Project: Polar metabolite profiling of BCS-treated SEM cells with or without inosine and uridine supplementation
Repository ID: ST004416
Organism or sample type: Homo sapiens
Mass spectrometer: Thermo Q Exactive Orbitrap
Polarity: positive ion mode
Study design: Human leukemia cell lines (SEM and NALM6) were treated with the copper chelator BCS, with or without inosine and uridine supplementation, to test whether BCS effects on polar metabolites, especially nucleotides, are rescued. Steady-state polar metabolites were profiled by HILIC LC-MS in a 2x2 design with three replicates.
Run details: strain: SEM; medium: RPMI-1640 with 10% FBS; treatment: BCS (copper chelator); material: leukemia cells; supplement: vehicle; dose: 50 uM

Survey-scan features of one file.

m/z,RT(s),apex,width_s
233.076,456,5.2e6,13
209.077,456,2.1e6,23
333.569,456,8.7e5,8
120.065,457,2.4e7,22
711.068,457,6.5e6,15
129.066,457,2.5e6,18
336.052,457,2.5e6,15
74.060,457,2.4e6,21
307.065,457,1.9e6,20
190.035,457,1.8e6,20
146.045,457,1.7e6,17
497.059,457,1.6e6,16
719.056,457,1.6e6,16
314.107,457,1.5e6,13
177.043,457,1.4e6,14
107.065,457,1.4e6,20
78.067,457,1.4e6,17
215.066,457,1.3e6,15
339.344,457,1.2e6,21
393.102,457,1.1e6,15
713.065,458,8.0e6,15
338.049,458,4.8e6,15
446.053,458,3.2e6,15
444.056,458,2.8e6,15
342.043,458,1.8e6,15
261.060,458,1.4e6,15
393.049,458,1.2e6,16
442.059,458,1.0e6,15
323.094,458,9.3e5,16
125.076,459,1.0e7,20
340.046,459,3.7e6,17
499.056,459,2.2e6,15
448.050,459,2.0e6,15
501.053,459,1.6e6,16
355.067,459,1.5e6,28
347.058,459,1.3e6,21
296.097,459,1.2e6,16
129.018,459,1.1e6,11
287.043,459,9.9e5,15
174.040,460,1.8e7,10
338.341,460,5.6e6,21
210.061,460,4.1e6,15
717.059,460,4.0e6,15
709.071,460,3.8e6,16
177.039,460,2.4e6,11
319.063,460,1.8e6,17
149.044,460,1.7e6,9
391.052,460,1.3e6,15
179.040,460,1.3e6,16
191.066,460,1.1e6,23
141.018,460,8.7e5,11
333.086,461,1.9e7,26
203.066,461,1.3e7,14
133.069,461,7.4e6,5
130.050,461,5.2e6,14
332.561,461,3.4e6,9
232.042,461,3.4e6,23
189.037,461,2.8e6,10
185.056,461,2.4e6,15
208.045,461,1.5e6,21
410.073,461,1.4e6,26
90.055,462,1.6e7,10
156.029,462,1.4e6,21
348.070,464,1.1e7,14
136.062,464,1.2e6,31
265.111,464,9.3e5,33
170.058,465,3.5e7,16
104.107,465,1.1e7,33
94.062,465,4.5e6,14
249.108,465,2.2e6,44
281.097,465,1.1e6,13
90.055,466,1.5e7,10
147.076,474,1.2e8,6
84.044,474,6.7e6,6
146.092,474,1.1e6,18
126.022,475,2.2e6,5
664.115,476,6.6e6,20
437.092,476,1.4e6,24
123.055,476,9.4e5,25
171.076,477,5.8e6,8
101.071,477,3.3e6,8
147.071,477,1.2e6,6
169.058,477,9.7e5,8
147.071,480,1.5e6,17
100.112,480,1.3e6,98
130.050,482,3.0e8,14
147.076,482,2.5e8,18
84.044,482,1.8e7,28
148.080,482,1.4e7,20
171.076,482,7.2e6,16
101.071,482,4.7e6,7
131.047,482,1.0e6,21
132.065,483,7.9e6,25
110.027,483,6.4e6,9
148.073,483,1.9e6,20
130.090,484,1.5e6,9
167.048,484,9.9e5,15
251.036,485,2.4e6,11
144.982,485,2.3e6,26
147.082,485,1.4e6,24
148.004,485,1.3e6,22
266.086,485,1.2e6,17
126.022,487,5.4e7,16
141.018,487,5.4e6,8
293.097,487,1.1e6,22
95.013,489,2.3e6,7
87.055,489,1.5e6,7
335.081,489,9.3e5,22
129.018,490,3.2e6,11
192.050,491,6.9e6,22
394.078,491,1.2e6,22
90.055,492,5.2e6,10
378.083,493,4.3e6,22
95.013,493,2.8e6,5
537.041,493,9.4e5,20
361.056,495,1.2e7,21
336.089,495,4.2e6,22
276.071,495,1.9e6,20
190.071,495,1.2e6,13
177.039,496,2.8e7,18
141.018,496,7.2e6,13
194.066,496,2.5e6,20
368.081,496,2.1e6,17
210.061,496,1.6e6,20
166.071,496,8.8e5,16
333.086,497,2.2e7,23
233.076,497,8.2e6,17
360.060,497,3.1e6,21
191.066,497,2.3e6,18
232.042,497,1.9e6,21
276.998,497,1.0e6,17
237.006,497,9.0e5,18
383.038,498,9.8e6,17
199.021,498,5.8e6,17
263.087,498,4.9e6,10
129.018,498,4.1e6,9
382.042,498,2.4e6,17
257.076,498,1.8e6,15
329.061,498,1.3e6,13
377.087,498,1.1e6,22
399.012,498,1.1e6,20
239.066,498,9.0e5,14
347.071,499,2.8e6,14
133.061,500,3.9e7,14
87.055,500,3.4e6,14
104.070,500,2.6e6,21
116.034,500,1.8e6,14
102.055,502,1.4e7,5
294.081,502,1.7e6,14
252.107,502,1.2e6,14
184.139,502,1.1e6,9
393.102,502,9.5e5,18
156.042,504,2.0e6,15
130.045,505,1.7e6,13
185.071,505,1.5e6,28
98.984,505,9.3e5,9
184.073,506,4.5e8,31
508.110,506,2.4e6,14
148.060,507,4.7e8,13
130.050,507,2.3e8,29
102.055,507,2.8e7,11
154.074,507,1.2e7,13
85.048,507,1.5e6,14
136.064,508,3.2e6,13
184.082,508,3.0e6,23
149.057,508,1.8e6,15
85.028,508,9.4e5,28
367.139,510,5.2e6,9
184.065,510,3.2e6,18
206.055,510,3.1e6,14
148.054,510,2.9e6,15
131.034,510,2.1e6,16
130.046,510,1.3e6,7
148.052,510,1.2e6,15
148.072,510,1.0e6,6
84.044,511,3.4e7,8
125.000,511,2.3e6,26
184.084,511,1.1e6,28
106.050,512,4.1e6,5
118.086,512,3.3e6,22
148.013,512,1.2e6,8
216.063,513,2.4e6,14
76.039,513,1.8e6,10
184.007,513,1.4e6,24
184.138,513,1.2e6,5
148.107,513,9.6e5,5
84.044,514,2.1e7,7
148.109,515,1.1e6,13
106.050,516,6.3e6,9
110.057,516,1.7e6,17
184.141,516,1.4e6,11
508.073,520,1.9e7,16
133.061,520,5.2e6,14
173.021,520,4.4e6,5
399.144,520,3.9e6,22
688.134,520,1.9e6,15
527.051,520,1.9e6,21
134.045,520,1.4e6,6
184.138,520,1.2e6,14
505.069,521,8.5e7,16
306.075,522,2.9e6,16
159.076,522,2.3e6,17
106.050,523,4.5e6,12
176.103,523,2.8e6,16
98.984,523,2.6e6,8
263.087,524,6.8e6,18
162.076,524,2.6e6,28
139.055,524,2.1e6,8
134.045,524,2.0e6,18
173.021,526,8.7e6,14
140.011,526,8.9e5,14
139.055,528,2.0e6,12
84.044,529,4.5e6,5
321.092,529,1.0e6,22
184.065,530,1.9e6,41
195.003,530,1.5e6,16
133.061,531,2.4e6,7
419.081,531,1.8e6,16
410.073,531,1.5e6,26
437.092,531,9.7e5,30
250.092,533,2.0e6,17
459.074,534,1.2e6,15
269.099,537,1.1e6,244
166.071,538,1.4e7,8
262.050,539,4.2e6,45
428.036,541,4.8e6,25
245.113,542,1.2e6,16
608.088,543,2.6e6,16
296.064,545,1.4e6,21
130.159,548,2.4e6,173
204.086,548,1.6e6,17
166.071,549,4.0e7,13
365.105,552,2.3e6,22
275.087,553,2.5e6,20
231.097,553,1.9e6,16
360.113,553,1.8e6,25
293.097,556,1.8e7,17
192.050,557,1.0e7,21
233.026,557,7.7e6,18
365.068,557,3.3e6,25
120.065,557,2.4e6,32
224.076,557,1.2e6,46
131.034,557,1.0e6,23
228.071,557,9.2e5,15
210.061,558,1.1e7,20
174.040,558,3.3e6,27
248.076,561,2.6e6,14
249.045,561,1.8e6,17
232.081,561,1.2e6,27
338.341,563,2.4e6,218
337.087,565,2.5e6,15
226.056,566,1.2e6,13
231.011,568,7.4e6,15
263.123,568,2.2e6,16
358.097,568,9.0e5,34
363.053,569,1.2e6,41
244.190,571,8.9e5,258
230.066,572,1.5e6,46
335.073,575,9.2e5,13
165.087,578,7.0e6,5
166.071,578,6.2e6,15
278.086,578,2.4e6,6
321.092,578,2.2e6,5
296.097,578,1.5e6,5
322.076,578,1.4e6,6
319.077,578,1.2e6,6
402.087,578,1.0e6,8
277.102,578,9.4e5,7
231.097,578,9.0e5,5
104.107,586,2.0e6,30
203.053,588,2.0e6,13
232.042,588,1.2e6,46
347.058,595,2.0e6,23
342.102,599,2.0e6,15
365.082,602,1.3e6,28
136.062,602,1.0e6,8
405.009,604,1.5e6,16
442.063,604,1.5e6,14
584.088,604,9.0e5,15
226.056,607,7.7e6,14
231.011,607,7.0e6,17
136.062,610,2.2e6,22
291.129,610,1.9e6,12
737.993,611,1.9e6,16
212.095,613,1.1e7,194
529.971,613,3.5e6,22
570.998,613,1.8e6,23
508.003,614,1.7e7,22
321.092,614,8.8e5,5
382.078,618,2.5e6,24
74.024,618,9.5e5,16
159.040,619,8.4e6,15
116.034,619,1.9e6,15
177.051,621,5.0e7,15
134.045,621,4.5e7,17
88.039,621,3.2e6,16
353.093,621,1.5e6,13
131.045,621,1.1e6,15
199.033,623,9.7e6,20
362.119,625,1.6e6,16
165.087,631,3.8e6,5
166.071,631,2.1e6,5
277.103,631,1.8e6,13
321.092,631,1.4e6,5
278.086,631,1.2e6,5
102.055,631,1.1e6,127
231.097,631,1.0e6,5
305.097,635,3.9e6,15
242.642,635,1.4e6,20
327.079,636,1.9e6,15
442.063,639,1.0e6,22
231.011,645,4.8e6,27
247.056,660,1.1e6,15
262.050,662,1.5e6,67
322.076,665,9.9e5,18
428.083,671,1.6e6,20
201.039,676,1.5e6,17
384.076,683,9.5e5,19
215.016,685,9.0e5,18
484.975,689,1.2e6,23
361.039,704,1.1e6,19
306.093,710,1.4e7,14
263.087,710,3.5e6,14
328.075,711,4.0e6,14
402.087,716,9.9e5,15
165.088,733,3.8e6,24
133.097,740,1.4e6,24
116.071,740,8.8e5,26
523.998,753,9.6e5,34
366.066,763,1.5e6,18
165.088,764,4.5e6,34
165.088,774,4.8e6,12
171.149,788,1.4e6,18
344.058,789,8.5e6,13
322.076,789,7.7e6,13
360.032,789,1.5e6,14
665.128,789,1.0e6,10
165.088,795,4.9e6,19
165.088,806,5.3e6,12
156.077,806,3.7e6,121
130.086,806,1.4e6,24
147.113,807,1.4e6,23
155.127,809,3.8e6,13
137.103,810,2.1e6,22
176.116,840,1.0e6,31
175.119,841,6.9e7,32
171.149,841,1.4e6,36
185.127,843,2.2e7,34
124.087,843,1.5e6,226
184.124,843,9.4e5,30
171.149,851,1.4e6,22
124.087,854,1.5e6,54
171.149,876,1.4e6,15
156.077,893,2.6e6,121
165.088,899,3.8e6,5
171.149,900,1.4e6,24
165.088,903,3.6e6,6
165.088,910,3.4e6,5
165.088,915,3.4e6,38
171.149,920,1.3e6,15
171.149,934,1.4e6,21
165.088,965,2.4e6,18
171.149,979,1.4e6,34
171.149,987,1.3e6,7
171.149,992,1.3e6,6
171.149,996,1.3e6,16
165.088,998,2.5e6,18
146.165,1007,1.3e6,77
165.087,1016,3.5e6,36
